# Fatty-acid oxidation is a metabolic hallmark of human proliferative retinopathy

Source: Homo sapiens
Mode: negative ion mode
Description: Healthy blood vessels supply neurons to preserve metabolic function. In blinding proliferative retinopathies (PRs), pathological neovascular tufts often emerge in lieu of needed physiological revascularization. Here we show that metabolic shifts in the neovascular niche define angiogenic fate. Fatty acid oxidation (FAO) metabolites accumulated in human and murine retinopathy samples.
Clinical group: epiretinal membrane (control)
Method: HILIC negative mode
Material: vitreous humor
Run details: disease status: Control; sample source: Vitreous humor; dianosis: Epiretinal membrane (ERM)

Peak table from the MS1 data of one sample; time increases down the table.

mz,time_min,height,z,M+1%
141.023,6.51,2.2e5,-,-
172.966,6.51,1.8e5,-,-
115.004,6.54,1.9e5,-,-
119.017,6.55,6.2e5,-,-
76.970,6.55,1.5e6,-,-
108.996,6.56,1.1e6,-,-
132.996,6.56,2.9e5,-,-
135.030,6.56,5.6e5,-,-
105.019,6.58,1.7e6,-,-
194.906,6.58,4.2e5,-,-
115.004,6.58,2.1e5,-,-
76.970,6.59,1.6e6,-,-
142.020,6.59,1.2e6,-,-
390.255,6.59,4.0e5,-,-
108.996,6.61,1.1e6,-,-
141.012,6.62,1.9e5,-,-
142.020,6.63,1.1e6,-,-
108.996,6.64,1.2e6,-,-
213.075,6.64,2.1e5,-,-
71.014,6.64,1.7e5,-,-
116.929,6.65,5.3e5,-,-
175.035,6.65,2.6e5,-,-
105.019,6.66,1.6e6,-,-
141.012,6.68,1.8e5,-,-
87.009,6.68,1.6e6,-,-
76.970,6.68,1.6e6,-,-
105.019,6.69,1.5e6,-,-
108.996,6.69,1.1e6,-,-
407.281,6.69,1.5e6,-,-
115.004,6.69,2.2e5,-,-
142.020,6.70,1.1e6,-,-
172.951,6.70,1.9e5,-,-
108.996,6.70,1.2e6,-,-
90.986,6.72,1.7e5,-,-
115.004,6.73,2.4e5,-,-
108.996,6.74,1.1e6,-,-
212.065,6.74,3.2e5,-,-
175.036,6.74,2.4e5,-,-
172.951,6.74,2.1e5,-,-
76.970,6.76,1.7e6,-,-
108.996,6.77,1.2e6,-,-
142.020,6.77,1.0e6,-,-
240.001,6.77,2.5e5,-,-
141.024,6.77,1.8e5,-,-
450.276,6.77,1.6e5,1,16
105.019,6.78,1.8e6,-,-
156.013,6.78,1.0e6,1,7
135.030,6.78,5.4e5,-,-
116.929,6.78,5.0e5,-,-
87.009,6.78,1.1e6,-,-
142.999,6.78,2.6e5,-,-
212.088,6.78,2.0e5,-,-
105.019,6.80,1.6e6,-,-
127.002,6.81,7.7e5,-,-
214.082,6.81,2.1e5,-,-
213.074,6.81,2.1e5,-,-
142.020,6.82,9.5e5,-,-
175.036,6.82,2.3e5,-,-
141.020,6.83,4.1e5,-,-
172.951,6.83,1.9e5,-,-
175.025,6.85,8.0e5,-,-
105.019,6.85,1.7e6,-,-
199.969,6.85,1.6e6,-,-
76.970,6.85,1.6e6,-,-
213.075,6.85,1.9e5,-,-
172.952,6.85,2.2e5,1,15
451.307,6.87,2.0e5,-,-
141.011,6.87,1.7e5,-,-
467.302,6.88,2.7e5,-,-
175.036,6.88,2.3e5,-,-
172.950,6.88,2.0e5,-,-
142.999,6.89,3.2e5,-,-
135.030,6.89,5.0e5,-,-
76.970,6.91,1.6e6,-,-
172.951,6.91,1.9e5,-,-
141.020,6.92,3.5e5,-,-
142.021,6.93,8.4e5,-,-
115.004,6.94,3.5e5,-,-
108.996,6.96,1.1e6,-,-
214.082,6.96,1.7e5,-,-
142.021,6.96,8.6e5,-,-
175.036,6.97,2.4e5,-,-
115.004,6.99,4.2e5,-,-
142.999,6.99,2.5e5,-,-
202.072,7.00,2.6e5,-,-
213.075,7.00,1.9e5,-,-
212.065,7.01,3.1e5,-,-
254.020,7.01,1.8e5,-,-
105.019,7.02,1.7e6,-,-
175.037,7.03,2.0e5,-,-
497.313,7.03,2.0e5,-,-
76.970,7.04,1.6e6,-,-
142.020,7.04,8.3e5,-,-
127.001,7.04,8.1e5,-,-
115.004,7.04,6.3e5,-,-
188.057,7.04,7.9e5,-,-
425.292,7.04,4.8e5,-,-
119.017,7.05,6.0e5,-,-
189.077,7.06,1.7e5,-,-
175.036,7.07,2.2e5,-,-
